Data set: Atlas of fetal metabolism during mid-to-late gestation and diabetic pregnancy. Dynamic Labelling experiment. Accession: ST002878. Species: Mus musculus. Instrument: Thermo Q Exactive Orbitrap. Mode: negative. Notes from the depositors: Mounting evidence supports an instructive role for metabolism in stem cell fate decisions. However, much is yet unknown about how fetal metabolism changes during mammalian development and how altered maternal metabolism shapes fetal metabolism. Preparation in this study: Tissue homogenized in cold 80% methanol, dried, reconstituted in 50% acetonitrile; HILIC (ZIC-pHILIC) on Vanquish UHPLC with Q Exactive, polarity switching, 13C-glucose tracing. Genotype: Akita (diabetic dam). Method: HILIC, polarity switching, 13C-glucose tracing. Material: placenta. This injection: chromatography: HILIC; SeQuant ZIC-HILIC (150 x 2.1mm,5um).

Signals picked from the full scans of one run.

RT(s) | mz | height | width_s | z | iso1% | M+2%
1006 | 116.0782 | 7.8e3 | 50 | - | - | -
1006 | 215.0550 | 7.6e3 | 23 | - | - | -
1009 | 338.9871 | 9.5e3 | 57 | - | - | -
1009 | 183.0658 | 8.3e3 | 47 | - | - | -
1013 | 454.8356 | 1.5e4 | 318 | - | - | -
1013 | 416.8301 | 1.4e4 | 168 | - | - | -
1013 | 203.0556 | 9.8e3 | 20 | - | - | -
1013 | 192.0216 | 7.9e3 | 80 | - | - | -
1013 | 120.0439 | 7.0e3 | 33 | - | - | -
1016 | 124.9898 | 1.1e4 | 465 | - | - | -
1016 | 238.8687 | 9.7e3 | 50 | - | - | -
1016 | 262.1437 | 7.8e3 | 163 | - | - | -
1016 | 141.0540 | 7.7e3 | 40 | - | - | -
1019 | 326.1862 | 2.1e4 | 830 | - | - | -
1019 | 540.7978 | 1.1e4 | 80 | - | - | -
1019 | 105.0541 | 1.1e4 | 139 | - | - | -
1019 | 234.8708 | 9.8e3 | 53 | - | - | -
1019 | 492.8615 | 8.8e3 | 43 | - | - | -
1026 | 312.1708 | 2.3e4 | 659 | - | - | -
1026 | 199.0055 | 1.7e4 | 633 | - | - | -
1026 | 310.8842 | 8.4e3 | 23 | - | - | -
1029 | 183.1011 | 1.0e4 | 86 | - | - | -
1036 | 228.0876 | 8.0e3 | 43 | - | - | -
1036 | 235.1803 | 7.3e3 | 37 | - | - | -
1039 | 370.8501 | 1.7e4 | 486 | - | - | -
1039 | 430.8169 | 1.4e4 | 427 | - | - | -
1039 | 160.9085 | 7.8e3 | 17 | - | - | -
1043 | 152.0006 | 8.4e3 | 46 | - | - | -
1043 | 290.8870 | 8.3e3 | 43 | - | - | -
1043 | 184.0607 | 7.6e3 | 30 | - | - | -
1046 | 321.0099 | 8.1e3 | 50 | - | - | -
1046 | 135.0660 | 7.0e3 | 37 | - | - | -
1049 | 380.8729 | 8.4e3 | 43 | - | - | -
1049 | 157.0602 | 7.3e3 | 96 | - | - | -
1049 | 208.0964 | 7.3e3 | 20 | - | - | -
1053 | 137.0228 | 9.3e3 | 86 | - | - | -
1053 | 147.0547 | 8.0e3 | 17 | - | - | -
1056 | 377.8579 | 1.7e4 | 522 | - | - | -
1056 | 221.1169 | 9.6e3 | 119 | - | - | -
1056 | 438.8232 | 9.5e3 | 129 | - | - | -
1056 | 396.8335 | 8.8e3 | 46 | - | - | -
1056 | 172.9911 | 8.7e3 | 53 | - | - | -
1056 | 567.8377 | 7.5e3 | 23 | - | - | -
1056 | 212.0921 | 7.5e3 | 50 | - | - | -
1059 | 378.8557 | 9.8e3 | 153 | - | - | -
1059 | 191.0922 | 8.5e3 | 17 | - | - | -
1059 | 214.9376 | 8.4e3 | 53 | - | - | -
1059 | 156.9625 | 6.6e3 | 30 | - | - | -
1063 | 398.8387 | 1.2e4 | 192 | - | - | -
1063 | 310.8842 | 9.7e3 | 161 | - | - | -
1063 | 347.8569 | 7.5e3 | 50 | - | - | -
1066 | 397.8361 | 1.3e4 | 377 | - | - | -
1066 | 264.9073 | 9.0e3 | 60 | - | - | -
1069 | 130.0857 | 9.2e3 | 46 | - | - | -
1069 | 514.8147 | 8.6e3 | 40 | - | - | -
1072 | 392.8328 | 2.3e4 | 509 | - | - | -
1072 | 286.9106 | 1.7e4 | 83 | - | - | -
1072 | 385.8590 | 1.2e4 | 303 | - | - | -
1072 | 483.9449 | 7.8e3 | 26 | - | - | -
1076 | 185.9630 | 1.0e4 | 205 | - | - | -
1076 | 356.8743 | 8.3e3 | 56 | - | - | -
1079 | 476.8003 | 9.2e3 | 36 | - | - | -
1079 | 153.0904 | 7.1e3 | 40 | - | - | -
1082 | 337.8656 | 2.0e4 | 495 | - | - | -
1082 | 356.8643 | 1.1e4 | 132 | - | - | -
1082 | 184.0606 | 8.1e3 | 20 | - | - | -
1082 | 180.0763 | 8.1e3 | 56 | - | - | -
1082 | 226.1072 | 7.3e3 | 30 | - | - | -
1086 | 94.9883 | 1.0e4 | 136 | - | - | -
1086 | 296.9068 | 8.7e3 | 33 | - | - | -
1086 | 156.9502 | 8.6e3 | 20 | - | - | -
1086 | 134.8930 | 8.0e3 | 53 | - | - | -
1086 | 378.8555 | 7.8e3 | 23 | - | - | -
1086 | 295.9097 | 7.0e3 | 30 | - | - | -
1089 | 198.9481 | 7.4e3 | 26 | - | - | -
1092 | 166.0602 | 3.3e4 | 86 | - | - | -
1092 | 250.0354 | 7.4e3 | 20 | - | - | -
1092 | 159.0295 | 7.2e3 | 23 | - | - | -
1092 | 215.0915 | 7.1e3 | 26 | - | - | -
1095 | 208.9331 | 4.4e4 | 83 | - | - | -
1095 | 461.1580 | 7.4e3 | 59 | - | - | -
1099 | 153.0653 | 2.4e4 | 39 | - | - | -
1102 | 210.9301 | 1.8e4 | 86 | - | - | -
1102 | 358.8905 | 8.8e3 | 30 | - | - | -
1102 | 288.9077 | 8.2e3 | 46 | - | - | -
1102 | 96.9911 | 8.1e3 | 40 | - | - | -
1105 | 358.8465 | 1.0e4 | 146 | - | - | -
1109 | 336.8663 | 1.2e5 | 505 | - | - | -
1109 | 166.0469 | 1.3e4 | 258 | - | - | -
1112 | 518.8160 | 1.2e4 | 348 | - | - | -
1112 | 570.8092 | 9.1e3 | 69 | - | - | -
1112 | 252.9507 | 8.8e3 | 93 | - | - | -
1112 | 156.1013 | 7.8e3 | 40 | - | - | -
1115 | 156.9625 | 7.2e3 | 20 | - | - | -
1119 | 354.8767 | 8.8e4 | 505 | - | - | -
1119 | 141.0541 | 9.1e3 | 99 | - | - | -
1122 | 416.8400 | 9.8e3 | 53 | - | - | -
1125 | 569.9346 | 1.2e4 | 341 | - | - | -
1129 | 198.9480 | 1.0e4 | 13 | - | - | -
1129 | 234.9560 | 7.6e3 | 56 | - | - | -
1129 | 386.1803 | 7.5e3 | 20 | - | - | -
1132 | 452.7989 | 1.4e4 | 384 | - | - | -
1132 | 396.8327 | 9.5e3 | 16 | - | - | -
1132 | 132.0187 | 9.5e3 | 26 | - | - | -
1132 | 142.0394 | 8.5e3 | 27 | - | - | -
1135 | 156.0550 | 1.1e4 | 69 | - | - | -
1135 | 343.0618 | 9.7e3 | 112 | - | - | -
1139 | 94.9946 | 1.2e4 | 86 | - | - | -
1139 | 458.8498 | 1.1e4 | 225 | - | - | -
1139 | 153.0904 | 7.3e3 | 33 | - | - | -
1142 | 196.9272 | 9.1e3 | 17 | - | - | -
1142 | 183.1010 | 8.5e3 | 27 | - | - | -
1142 | 242.1026 | 8.2e3 | 49 | - | - | -
1145 | 552.7991 | 2.1e4 | 373 | - | - | -
1145 | 644.8151 | 1.6e4 | 346 | - | - | -
1145 | 94.9830 | 1.5e4 | 30 | - | - | -
1148 | 652.7577 | 1.2e4 | 366 | - | - | -
1148 | 140.0337 | 1.1e4 | 82 | - | - | -
1148 | 418.8579 | 9.1e3 | 69 | - | - | -
1152 | 191.0182 | 1.3e5 | 240 | - | - | -
1152 | 251.9459 | 4.6e4 | 379 | 1 | 24 | -
1152 | 332.8950 | 4.1e4 | 456 | - | - | -
1152 | 270.8923 | 1.9e4 | 373 | - | - | -
1152 | 350.8588 | 1.4e4 | 401 | - | - | -
1152 | 133.0126 | 1.2e4 | 115 | - | - | -
1152 | 119.0599 | 1.1e4 | 79 | - | - | -
1152 | 147.0547 | 1.1e4 | 13 | - | - | -
1152 | 79.0286 | 9.1e3 | 30 | - | - | -
1152 | 534.7889 | 8.8e3 | 26 | - | - | -
1152 | 185.0448 | 8.6e3 | 13 | - | - | -
1152 | 279.9053 | 8.1e3 | 33 | - | - | -
1152 | 209.0895 | 7.8e3 | 23 | - | - | -
1155 | 310.9130 | 5.4e4 | 366 | - | - | -
1155 | 316.8811 | 2.7e4 | 453 | - | - | -
1155 | 415.8431 | 1.8e4 | 489 | - | - | -
1155 | 156.9549 | 1.8e4 | 132 | - | - | -
1155 | 338.8628 | 1.2e4 | 404 | - | - | -
1155 | 262.1437 | 9.2e3 | 83 | - | - | -
1158 | 252.9433 | 3.0e4 | 366 | - | - | -
1158 | 136.9475 | 2.7e4 | 392 | - | - | -
1158 | 330.8581 | 2.3e4 | 373 | - | - | -
1158 | 291.1987 | 1.2e4 | 580 | - | - | -
1158 | 548.8272 | 1.2e4 | 79 | - | - | -
1158 | 137.0228 | 9.6e3 | 76 | - | - | -
1158 | 396.8331 | 8.2e3 | 20 | - | - | -
1162 | 392.8615 | 8.2e4 | 486 | - | - | -
1162 | 388.8900 | 5.6e4 | 115 | 1 | 22 | -
1162 | 292.9151 | 4.8e4 | 289 | - | - | -
1162 | 315.8838 | 4.2e4 | 466 | - | - | -
1162 | 448.8688 | 3.9e4 | 253 | - | - | -
1162 | 354.9016 | 1.9e4 | 366 | - | - | -
1162 | 496.8340 | 1.6e4 | 443 | - | - | -
1162 | 274.8907 | 1.5e4 | 257 | - | - | -
1162 | 662.8258 | 1.4e4 | 230 | - | - | -
1162 | 88.9865 | 1.4e4 | 142 | - | - | -
1162 | 492.8601 | 1.2e4 | 82 | - | - | -
1165 | 330.9199 | 4.9e4 | 386 | - | - | -
1165 | 488.8609 | 3.2e4 | 323 | - | - | -
1165 | 630.7755 | 2.3e4 | 346 | - | - | -
1165 | 412.8606 | 1.6e4 | 363 | - | - | -
1165 | 276.9426 | 1.5e4 | 306 | - | - | -
1165 | 507.9603 | 1.4e4 | 363 | - | - | -
1165 | 214.9375 | 1.4e4 | 260 | - | - | -
1165 | 237.8698 | 1.2e4 | 125 | - | - | -
1168 | 139.0054 | 1.3e5 | 556 | - | - | -
1168 | 296.8737 | 3.1e4 | 463 | - | - | -
1168 | 510.8734 | 1.8e4 | 369 | - | - | -
1168 | 312.9022 | 1.4e4 | 457 | - | - | -
1168 | 562.8539 | 1.3e4 | 69 | - | - | -
1168 | 432.8537 | 1.2e4 | 389 | - | - | -
1171 | 484.8772 | 8.0e4 | 96 | 1 | 26 | 19
1171 | 329.9230 | 7.5e4 | 359 | - | - | -
1171 | 526.8456 | 2.4e4 | 233 | - | - | -
1171 | 430.8579 | 2.2e4 | 266 | - | - | -
1171 | 393.8608 | 1.9e4 | 456 | - | - | -
1171 | 574.7805 | 1.1e4 | 135 | - | - | -
1171 | 334.8836 | 1.1e4 | 267 | - | - | -
1171 | 380.8604 | 1.1e4 | 20 | - | - | -
1171 | 358.8786 | 9.7e3 | 33 | - | - | -
1171 | 366.0457 | 8.2e3 | 30 | - | - | -
1175 | 407.8998 | 1.1e5 | 135 | - | - | -
1175 | 408.8970 | 7.3e4 | 125 | 1 | 17 | -
1175 | 466.8666 | 2.0e4 | 105 | - | - | -
1175 | 240.8694 | 1.7e4 | 197 | - | - | -
1178 | 192.0216 | 1.6e4 | 211 | - | - | -
1178 | 159.0295 | 1.1e4 | 49 | - | - | -
1178 | 234.8708 | 9.9e3 | 76 | - | - | -
1178 | 449.8684 | 9.4e3 | 63 | - | - | -
1178 | 221.0805 | 8.6e3 | 23 | - | - | -
1178 | 631.7750 | 8.4e3 | 53 | - | - | -
1181 | 566.8377 | 3.4e4 | 333 | - | - | -
1181 | 370.8916 | 3.1e4 | 303 | - | - | -
1181 | 377.8402 | 1.3e4 | 453 | - | - | -
1181 | 525.9706 | 1.2e4 | 314 | - | - | -
1181 | 274.8793 | 1.1e4 | 99 | - | - | -
1181 | 398.8386 | 9.3e3 | 16 | - | - | -
1185 | 214.9251 | 2.4e4 | 392 | - | - | -
1185 | 374.8507 | 1.2e4 | 499 | - | - | -
1185 | 272.9283 | 8.3e3 | 36 | - | - | -
1188 | 411.0877 | 2.2e4 | 125 | - | - | -
